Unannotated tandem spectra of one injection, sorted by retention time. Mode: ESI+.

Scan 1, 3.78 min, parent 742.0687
peaks = {70.0105: 14, 155.0837: 14, 183.0840: 15, 200.1125: 100, 201.1138: 14, 228.1102: 21, 229.1307: 26, 666.0225: 29, 666.3588: 28, 666.6912: 21}

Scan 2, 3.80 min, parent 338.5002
peaks = {70.0117: 24, 110.0283: 100, 120.0403: 19, 129.0624: 30, 147.0768: 31, 179.9332: 40, 197.9474: 91, 215.9604: 76, 244.1446: 62, 266.1410: 17}

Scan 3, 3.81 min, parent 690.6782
peaks = {70.0115: 11, 120.0400: 12, 226.0950: 19, 269.0882: 12, 323.1579: 20, 331.1490: 32, 428.2071: 100, 429.2058: 18, 485.2363: 12, 673.3412: 14}

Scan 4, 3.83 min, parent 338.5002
peaks = {70.0120: 24, 101.9058: 24, 110.0283: 91, 120.0394: 23, 129.0634: 32, 147.0782: 29, 179.9335: 52, 197.9462: 94, 215.9595: 100, 244.1446: 57}

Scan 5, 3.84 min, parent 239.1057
peaks = {98.9296: 53, 104.9897: 100, 105.9920: 5, 110.0294: 9, 116.9448: 32, 134.9583: 27, 152.9717: 9, 163.0439: 26, 182.0513: 5, 194.9704: 6}

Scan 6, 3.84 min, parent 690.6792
peaks = {120.0396: 20, 226.0947: 19, 269.0856: 19, 278.1312: 14, 323.1577: 17, 331.1467: 40, 380.1599: 16, 397.1538: 14, 428.2076: 100, 429.2098: 21}

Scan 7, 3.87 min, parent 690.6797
peaks = {120.0396: 28, 226.0967: 27, 229.1310: 23, 323.1585: 23, 331.1464: 37, 380.1610: 22, 428.2063: 100, 429.2084: 25, 485.2363: 20, 673.3424: 20}

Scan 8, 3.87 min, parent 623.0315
peaks = {393.9610: 17, 413.9681: 12, 415.9662: 10, 455.9810: 13, 475.9886: 17, 477.9818: 33, 540.0034: 78, 541.0048: 9, 558.0150: 24, 623.0316: 100}

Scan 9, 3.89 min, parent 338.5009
peaks = {101.9050: 26, 110.0280: 63, 129.0633: 20, 147.0765: 23, 179.9340: 36, 197.9475: 95, 215.9596: 100, 217.1079: 19, 244.1452: 62, 257.9594: 19}

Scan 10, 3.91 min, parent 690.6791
peaks = {120.0401: 28, 229.1306: 17, 269.0869: 18, 323.1570: 18, 331.1478: 41, 395.2201: 20, 428.2069: 100, 429.2131: 20, 485.2332: 17, 682.3570: 17}

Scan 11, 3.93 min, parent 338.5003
peaks = {70.0121: 28, 101.9050: 26, 110.0278: 87, 129.0639: 26, 147.0769: 20, 179.9345: 39, 197.9467: 99, 215.9604: 100, 244.1430: 50, 266.1417: 16}

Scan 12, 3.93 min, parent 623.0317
peaks = {331.9418: 9, 393.9614: 16, 413.9688: 10, 415.9628: 11, 455.9809: 17, 475.9891: 21, 477.9835: 31, 540.0044: 90, 558.0159: 35, 623.0325: 100}

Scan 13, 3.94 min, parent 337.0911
peaks = {70.0122: 17, 84.0312: 23, 101.9047: 44, 110.0284: 85, 129.0631: 23, 147.0782: 22, 179.9342: 48, 197.9469: 85, 215.9592: 100, 244.1445: 25}

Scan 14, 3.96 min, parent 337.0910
peaks = {70.0123: 25, 101.9048: 47, 110.0284: 71, 129.0630: 19, 137.9323: 18, 147.0770: 21, 179.9343: 31, 197.9461: 100, 215.9601: 77, 244.1432: 24}

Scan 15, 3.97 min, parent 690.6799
peaks = {120.0402: 24, 195.0842: 18, 269.0886: 19, 296.1451: 17, 323.1556: 19, 331.1455: 44, 428.2064: 100, 429.2138: 25, 673.3445: 24, 682.8492: 20}

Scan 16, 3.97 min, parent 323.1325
peaks = {70.0118: 63, 81.0183: 15, 84.0327: 27, 86.0484: 18, 110.0279: 76, 120.0402: 33, 186.8967: 23, 246.9122: 20, 272.1138: 18, 323.1325: 100}

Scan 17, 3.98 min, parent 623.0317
peaks = {393.9630: 14, 413.9693: 12, 415.9635: 10, 455.9814: 13, 475.9883: 15, 477.9829: 32, 540.0029: 75, 541.0063: 10, 558.0146: 26, 623.0328: 100}

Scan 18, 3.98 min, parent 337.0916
peaks = {70.0117: 21, 84.0318: 20, 101.9051: 39, 110.0281: 65, 119.9197: 20, 120.0390: 19, 179.9337: 43, 197.9476: 100, 215.9589: 89, 244.1434: 31}

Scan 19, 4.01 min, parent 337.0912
peaks = {84.0320: 20, 101.9049: 47, 110.0281: 72, 119.9196: 31, 129.0641: 22, 147.0771: 20, 179.9342: 59, 197.9471: 91, 215.9595: 100, 244.1439: 24}

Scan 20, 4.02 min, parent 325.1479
peaks = {84.0319: 11, 110.0298: 14, 112.0478: 5, 120.0397: 6, 129.0611: 6, 168.8834: 8, 170.8837: 5, 186.8990: 12, 323.1310: 26, 325.1474: 100}

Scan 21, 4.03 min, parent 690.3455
peaks = {120.0401: 32, 226.0942: 24, 278.1312: 27, 323.1559: 24, 331.1483: 37, 380.1602: 20, 395.2232: 18, 397.1554: 26, 428.2062: 100, 429.2084: 22}

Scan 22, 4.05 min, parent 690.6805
peaks = {104.0085: 15, 120.0388: 25, 226.0932: 17, 323.1569: 27, 331.1496: 48, 395.2156: 15, 428.2042: 100, 429.2087: 29, 485.2387: 20, 673.3414: 22}

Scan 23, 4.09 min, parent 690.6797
peaks = {120.0399: 25, 229.1285: 16, 269.0877: 18, 323.1583: 20, 331.1472: 45, 380.1609: 25, 397.1547: 17, 428.2065: 100, 429.2099: 19, 673.3531: 16}

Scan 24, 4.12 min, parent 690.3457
peaks = {120.0386: 16, 323.1580: 20, 331.1455: 31, 363.1345: 15, 380.1628: 23, 395.2164: 16, 428.2075: 100, 429.2091: 20, 673.3469: 18, 682.3527: 16}

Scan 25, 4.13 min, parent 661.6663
peaks = {120.0388: 18, 244.1089: 46, 245.1097: 10, 269.0848: 16, 341.1700: 100, 342.1727: 16, 380.1614: 10, 395.2203: 10, 397.1548: 12, 485.7363: 9}

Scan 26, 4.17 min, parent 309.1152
peaks = {74.8775: 2, 110.0270: 2, 152.9112: 9, 154.9070: 3, 170.9238: 9, 172.9211: 5, 188.9374: 11, 190.9354: 3, 214.9973: 2, 309.1150: 100}

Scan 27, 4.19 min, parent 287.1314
peaks = {68.9798: 3, 70.0112: 8, 84.0319: 5, 86.0483: 5, 110.0287: 12, 113.0178: 100, 114.0228: 11, 152.9116: 4, 167.0592: 3, 223.1299: 3}

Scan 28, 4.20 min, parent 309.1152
peaks = {74.8804: 3, 152.9095: 11, 154.9078: 3, 170.9240: 22, 172.9223: 8, 188.9377: 20, 190.9332: 7, 230.9340: 3, 248.9509: 3, 309.1148: 100}

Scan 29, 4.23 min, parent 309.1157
peaks = {110.0284: 2, 136.9372: 2, 152.9115: 11, 154.9064: 4, 170.9236: 13, 172.9216: 5, 188.9376: 13, 190.9382: 4, 248.9492: 3, 309.1157: 100}

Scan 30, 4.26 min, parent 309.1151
peaks = {74.8781: 16, 110.0283: 15, 152.9102: 61, 154.9082: 30, 170.9235: 60, 172.9211: 24, 188.9374: 85, 190.9348: 29, 214.9990: 9, 309.1150: 100}

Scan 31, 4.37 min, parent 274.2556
peaks = {88.0294: 6, 98.9293: 5, 106.0422: 18, 134.9536: 6, 176.9558: 5, 192.9365: 4, 194.9742: 5, 195.0591: 5, 256.2434: 28, 274.2552: 100}

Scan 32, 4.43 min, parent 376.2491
peaks = {125.0308: 3, 208.1179: 7, 209.1008: 19, 218.1044: 4, 275.1543: 8, 292.1853: 30, 293.1701: 14, 302.1702: 39, 303.1739: 9, 376.2487: 100}

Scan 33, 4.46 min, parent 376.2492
peaks = {208.1188: 9, 209.1006: 20, 218.1034: 6, 275.1588: 11, 292.1835: 33, 293.1710: 12, 302.1706: 31, 303.1721: 7, 358.2371: 6, 376.2490: 100}

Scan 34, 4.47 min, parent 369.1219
peaks = {110.0284: 9, 116.9917: 14, 144.9926: 66, 151.0409: 10, 161.0268: 10, 177.0237: 100, 178.0260: 14, 225.0661: 9, 253.0640: 13, 285.0962: 23}

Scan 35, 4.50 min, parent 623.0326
peaks = {331.9403: 10, 393.9624: 11, 413.9659: 12, 415.9629: 9, 455.9828: 11, 475.9892: 17, 477.9847: 27, 540.0035: 76, 558.0163: 32, 623.0325: 100}

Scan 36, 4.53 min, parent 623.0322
peaks = {393.9576: 12, 413.9678: 10, 415.9628: 8, 455.9789: 11, 475.9916: 14, 477.9838: 24, 540.0038: 73, 541.0059: 8, 558.0134: 26, 623.0308: 100}

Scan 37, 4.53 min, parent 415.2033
peaks = {91.0066: 4, 107.0408: 13, 119.0442: 100, 120.0487: 9, 129.0170: 2, 133.0273: 3, 135.0431: 20, 197.9429: 2, 215.9585: 2, 292.9705: 2}

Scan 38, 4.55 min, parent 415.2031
peaks = {82.9987: 3, 91.0068: 8, 98.9974: 3, 107.0422: 17, 110.0277: 3, 119.0445: 100, 120.0486: 9, 129.0164: 3, 135.0419: 27, 215.9644: 3}

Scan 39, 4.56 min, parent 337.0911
peaks = {98.9308: 15, 101.9047: 46, 110.0277: 29, 119.9200: 17, 129.0629: 13, 179.9340: 38, 194.9732: 21, 197.9474: 78, 215.9591: 100, 337.0868: 14}

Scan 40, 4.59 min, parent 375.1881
peaks = {154.9812: 8, 195.0576: 5, 211.0526: 27, 302.1110: 6, 319.1252: 8, 343.1616: 45, 344.1616: 10, 358.1841: 97, 359.1897: 13, 375.1891: 100}

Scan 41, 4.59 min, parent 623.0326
peaks = {393.9588: 17, 413.9673: 7, 415.9661: 8, 455.9823: 12, 475.9883: 16, 477.9841: 26, 540.0035: 72, 541.0062: 8, 558.0143: 27, 623.0319: 100}

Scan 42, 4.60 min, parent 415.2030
peaks = {107.0430: 10, 110.0294: 10, 119.0443: 100, 120.0470: 12, 135.0442: 24, 136.0454: 5, 167.0538: 6, 215.9608: 7, 292.9733: 15, 294.9655: 6}

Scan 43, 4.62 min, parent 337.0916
peaks = {84.0311: 12, 101.9046: 27, 110.0275: 45, 119.9190: 19, 129.0620: 19, 137.9331: 13, 179.9331: 49, 197.9467: 87, 215.9612: 100, 337.0924: 18}

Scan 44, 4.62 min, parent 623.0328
peaks = {393.9591: 14, 413.9681: 10, 415.9601: 12, 455.9796: 13, 475.9892: 14, 477.9832: 32, 540.0021: 79, 541.0037: 9, 558.0145: 28, 623.0319: 100}

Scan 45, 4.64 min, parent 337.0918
peaks = {101.9050: 60, 110.0275: 41, 120.0389: 15, 179.9353: 51, 194.9710: 13, 197.9463: 100, 212.9827: 13, 215.9609: 94, 244.1446: 25, 337.0931: 20}

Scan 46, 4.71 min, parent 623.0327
peaks = {393.9612: 15, 413.9692: 10, 415.9612: 10, 455.9804: 13, 475.9896: 15, 477.9825: 31, 540.0034: 78, 541.0086: 11, 558.0136: 25, 623.0313: 100}

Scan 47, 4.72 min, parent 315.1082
peaks = {98.9303: 67, 104.9893: 22, 116.9446: 35, 134.9593: 38, 149.0237: 100, 150.0267: 18, 152.9732: 13, 176.9594: 66, 194.9716: 99, 212.9857: 45}

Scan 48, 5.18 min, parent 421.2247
peaks = {146.9467: 36, 163.0434: 5, 203.0165: 15, 221.0296: 24, 222.0326: 8, 321.1297: 69, 322.1304: 8, 323.1340: 7, 419.1724: 19, 421.2252: 100}

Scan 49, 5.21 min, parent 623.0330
peaks = {331.9395: 7, 393.9615: 14, 413.9707: 7, 415.9642: 8, 455.9824: 10, 475.9886: 17, 477.9825: 29, 540.0042: 70, 558.0160: 30, 623.0323: 100}

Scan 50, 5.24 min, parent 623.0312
peaks = {393.9637: 13, 413.9683: 9, 415.9631: 12, 455.9761: 11, 475.9882: 19, 477.9812: 28, 540.0037: 84, 541.0046: 11, 558.0131: 24, 623.0315: 100}

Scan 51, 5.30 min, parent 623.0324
peaks = {331.9396: 14, 393.9637: 20, 413.9691: 16, 415.9650: 13, 455.9835: 16, 475.9870: 17, 477.9842: 33, 540.0038: 82, 558.0146: 31, 623.0317: 100}

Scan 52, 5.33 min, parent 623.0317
peaks = {331.9368: 11, 393.9622: 22, 413.9672: 11, 415.9636: 11, 455.9813: 20, 475.9899: 20, 477.9847: 35, 540.0024: 94, 558.0142: 32, 623.0315: 100}

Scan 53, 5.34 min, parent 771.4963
peaks = {214.9426: 5, 268.9823: 4, 771.4921: 100}

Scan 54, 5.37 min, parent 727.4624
peaks = {228.9586: 8, 337.0940: 9, 727.4632: 100}

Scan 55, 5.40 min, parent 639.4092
peaks = {128.9145: 8, 228.9579: 16, 337.0980: 7, 472.2385: 3, 639.4075: 100}

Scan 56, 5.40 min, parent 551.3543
peaks = {244.9358: 4, 251.0235: 9, 304.9523: 3, 307.0922: 18, 337.0932: 3, 363.1592: 44, 364.1675: 6, 419.2312: 11, 475.2958: 4, 551.3541: 100}

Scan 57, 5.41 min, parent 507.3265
peaks = {287.1273: 4, 345.1760: 3, 507.3253: 100}

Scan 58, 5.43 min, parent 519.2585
peaks = {104.9476: 2, 143.0761: 2, 517.3647: 27, 519.2600: 100}

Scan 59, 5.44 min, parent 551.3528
peaks = {128.9175: 3, 251.0246: 32, 307.0932: 38, 308.0936: 5, 363.1611: 100, 364.1615: 16, 419.2259: 31, 465.2380: 3, 475.2938: 8, 551.3542: 57}

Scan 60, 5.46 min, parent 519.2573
peaks = {104.9484: 4, 128.9143: 2, 151.0405: 1, 363.1658: 1, 517.3675: 68, 519.2570: 100}

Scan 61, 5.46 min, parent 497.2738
peaks = {104.9481: 5, 136.9355: 5, 283.1103: 5, 441.2102: 30, 442.2107: 5, 497.2766: 100}

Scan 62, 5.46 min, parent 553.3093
peaks = {133.0473: 4, 251.0241: 20, 307.0939: 47, 308.1032: 5, 363.1615: 100, 364.1637: 21, 419.2263: 38, 420.2303: 11, 475.2945: 8, 551.3555: 25}

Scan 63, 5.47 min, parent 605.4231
peaks = {128.9159: 8, 291.1338: 5, 519.2570: 43, 520.2589: 27, 521.2648: 9, 605.4240: 100}

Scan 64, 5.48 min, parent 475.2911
peaks = {104.9488: 2, 132.0635: 2, 251.0255: 27, 252.0366: 3, 307.0941: 33, 308.0984: 6, 309.0992: 2, 363.1609: 36, 364.1664: 5, 473.3395: 100}

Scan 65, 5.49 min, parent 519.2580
peaks = {104.9426: 1, 128.9145: 1, 186.9694: 1, 251.0232: 1, 307.0895: 1, 517.3676: 26, 519.2579: 100}

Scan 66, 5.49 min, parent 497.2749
peaks = {107.9207: 4, 331.2067: 3, 385.1514: 3, 441.2097: 24, 442.2168: 7, 497.2749: 100}

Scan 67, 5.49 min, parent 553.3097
peaks = {251.0264: 18, 252.0316: 3, 307.0916: 51, 308.0991: 6, 363.1602: 100, 364.1653: 22, 419.2271: 27, 420.2293: 11, 475.2895: 10, 551.3524: 17}

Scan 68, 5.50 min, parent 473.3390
peaks = {147.0797: 5, 251.0246: 72, 252.0283: 14, 269.0389: 3, 307.0922: 96, 308.0946: 20, 363.1609: 75, 364.1622: 9, 419.2247: 9, 473.3399: 100}

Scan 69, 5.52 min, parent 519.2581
peaks = {104.9476: 1, 107.9228: 1, 128.9140: 1, 186.9684: 1, 251.0247: 1, 363.1632: 1, 429.2994: 1, 517.3681: 20, 519.2585: 100}

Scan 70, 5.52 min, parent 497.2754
peaks = {184.8575: 3, 385.1443: 4, 441.2083: 27, 442.2107: 10, 497.2744: 100}

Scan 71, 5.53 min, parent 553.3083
peaks = {251.0260: 17, 307.0941: 54, 308.0993: 9, 363.1611: 100, 364.1633: 27, 365.1671: 5, 419.2272: 28, 420.2310: 9, 475.2932: 4, 551.3481: 7}

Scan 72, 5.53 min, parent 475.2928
peaks = {147.0796: 5, 148.0858: 3, 251.0267: 58, 252.0321: 8, 307.0948: 68, 308.0980: 12, 363.1623: 61, 364.1667: 17, 419.2211: 5, 473.3397: 100}

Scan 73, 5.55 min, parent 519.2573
peaks = {104.9476: 1, 517.3663: 10, 519.2581: 100}

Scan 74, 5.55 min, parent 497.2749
peaks = {104.9460: 2, 123.0061: 1, 128.9168: 1, 186.9659: 3, 307.0901: 1, 309.1072: 1, 385.1488: 2, 441.2107: 25, 442.2129: 8, 497.2755: 100}

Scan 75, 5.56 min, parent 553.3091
peaks = {251.0253: 18, 252.0300: 3, 307.0938: 49, 308.0965: 9, 363.1606: 100, 364.1637: 21, 365.1664: 2, 419.2274: 33, 420.2298: 7, 475.2918: 7}

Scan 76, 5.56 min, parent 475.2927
peaks = {147.0809: 4, 251.0254: 90, 252.0269: 9, 307.0938: 100, 308.0986: 17, 363.1605: 81, 364.1652: 18, 365.1653: 4, 419.2275: 4, 473.3395: 44}

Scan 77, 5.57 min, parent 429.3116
peaks = {104.9493: 7, 186.9660: 4, 195.0728: 4, 262.9595: 8, 324.3093: 15, 325.3154: 3, 429.3116: 100}

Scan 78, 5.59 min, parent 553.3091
peaks = {251.0258: 18, 252.0284: 1, 307.0934: 50, 308.0975: 10, 363.1606: 100, 364.1641: 19, 365.1689: 3, 419.2271: 24, 420.2290: 8, 475.2944: 5}

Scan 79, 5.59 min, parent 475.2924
peaks = {251.0261: 87, 252.0289: 13, 269.0416: 3, 307.0938: 100, 308.0979: 17, 363.1604: 75, 364.1648: 17, 365.1678: 4, 419.2274: 9, 473.3415: 22}

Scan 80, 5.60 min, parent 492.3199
peaks = {104.9471: 6, 251.0273: 31, 307.0930: 64, 308.0988: 8, 363.1613: 100, 364.1653: 20, 419.2262: 27, 420.2276: 6, 441.2132: 7, 475.2870: 8}

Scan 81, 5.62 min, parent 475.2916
peaks = {174.9868: 3, 251.0259: 96, 252.0306: 13, 269.0338: 3, 307.0936: 100, 308.0963: 19, 363.1607: 91, 364.1682: 14, 419.2249: 9, 473.3399: 19}

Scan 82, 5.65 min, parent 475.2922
peaks = {128.9154: 12, 251.0247: 99, 252.0296: 12, 307.0938: 100, 308.0954: 23, 309.1003: 8, 363.1611: 96, 364.1647: 30, 419.2228: 13, 473.3387: 57}

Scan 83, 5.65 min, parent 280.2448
peaks = {69.0159: 45, 91.0050: 38, 95.0397: 100, 109.0583: 58, 117.0293: 32, 156.9946: 48, 191.0549: 43, 194.9713: 73}

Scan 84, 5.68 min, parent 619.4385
peaks = {331.9399: 4, 393.9617: 6, 413.9705: 6, 415.9615: 5, 455.9807: 7, 475.9878: 8, 477.9844: 12, 540.0029: 53, 558.0143: 16, 619.4394: 100}

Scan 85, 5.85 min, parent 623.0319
peaks = {393.9590: 15, 413.9646: 16, 415.9606: 9, 455.9839: 17, 475.9897: 17, 477.9828: 32, 540.0002: 76, 541.0056: 9, 558.0150: 31, 623.0311: 100}

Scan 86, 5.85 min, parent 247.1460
peaks = {80.8991: 9, 83.0084: 6, 107.0162: 5, 124.0475: 100, 125.0469: 7, 148.0502: 22, 165.0817: 11}

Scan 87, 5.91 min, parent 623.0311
peaks = {331.9411: 9, 393.9635: 18, 413.9703: 10, 415.9633: 10, 455.9810: 14, 475.9888: 25, 477.9859: 33, 540.0020: 79, 558.0158: 36, 623.0327: 100}

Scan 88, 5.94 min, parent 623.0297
peaks = {393.9640: 13, 413.9670: 9, 415.9639: 8, 455.9804: 13, 475.9877: 20, 477.9851: 23, 540.0049: 77, 541.0117: 7, 558.0119: 24, 623.0305: 100}

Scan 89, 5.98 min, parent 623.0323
peaks = {393.9597: 15, 413.9697: 9, 415.9655: 8, 455.9806: 12, 475.9869: 13, 477.9850: 25, 540.0028: 81, 541.0072: 6, 558.0176: 26, 623.0329: 100}

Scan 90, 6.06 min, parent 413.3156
peaks = {104.9478: 4, 184.8585: 11, 186.8601: 4, 413.3144: 100}

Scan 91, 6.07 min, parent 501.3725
peaks = {104.9465: 14, 176.0369: 5, 184.8599: 17, 186.9672: 13, 212.0813: 4, 501.3709: 100}

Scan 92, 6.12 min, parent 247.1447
peaks = {80.8984: 6, 124.0464: 100, 125.0484: 16, 148.0527: 24, 165.0780: 9, 245.0801: 5}

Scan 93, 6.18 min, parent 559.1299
peaks = {124.9836: 4, 184.8575: 18, 228.9609: 15, 269.8470: 5, 286.9915: 6, 301.1924: 28, 357.0586: 8, 358.0653: 5, 519.2543: 6, 559.1287: 100}

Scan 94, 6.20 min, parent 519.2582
peaks = {104.9487: 2, 184.8594: 7, 185.8614: 2, 186.9660: 4, 195.0730: 3, 268.9777: 2, 301.1931: 2, 516.3947: 10, 517.3761: 3, 519.2579: 100}

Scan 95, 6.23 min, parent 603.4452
peaks = {184.8604: 11, 201.1474: 3, 266.8684: 4, 346.7766: 8, 489.2245: 4, 519.2603: 39, 520.2574: 16, 521.2622: 4, 603.4399: 100}

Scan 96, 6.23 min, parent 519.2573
peaks = {104.9502: 3, 107.9247: 2, 162.8713: 2, 184.8598: 8, 263.1387: 2, 346.7759: 2, 516.3929: 41, 517.3912: 14, 519.2572: 100}

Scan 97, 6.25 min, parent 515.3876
peaks = {104.9475: 4, 128.9183: 3, 184.8594: 4, 186.9633: 7, 256.2397: 2, 266.8716: 2, 268.9819: 4, 515.3892: 100}

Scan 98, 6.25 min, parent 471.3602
peaks = {184.8599: 17, 185.8598: 2, 233.0526: 2, 251.0299: 3, 469.3086: 8, 471.3615: 100}

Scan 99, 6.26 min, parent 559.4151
peaks = {128.9157: 7, 182.8656: 8, 184.8592: 40, 208.9425: 6, 228.9596: 8, 242.8237: 10, 346.7768: 9, 351.1797: 6, 519.2633: 11, 559.4154: 100}

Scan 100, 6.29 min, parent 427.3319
peaks = {184.8601: 21, 427.3326: 100}

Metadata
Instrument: impact HD
Preparation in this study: Cultures in diluted BHI, anaerobic, 48 h; extracted with 50% methanol-water; UltiMate 3000 UPLC, Kinetex C18 column (50x2.1 mm, 1.7 um), Maxis Impact Q-TOF, ESI positive mode.
Treatment: coffee extract
Setting: anaerobic
Run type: medium control
Medium: diluted BHI
Extract: 50% methanol-water
Time: 48 h
Data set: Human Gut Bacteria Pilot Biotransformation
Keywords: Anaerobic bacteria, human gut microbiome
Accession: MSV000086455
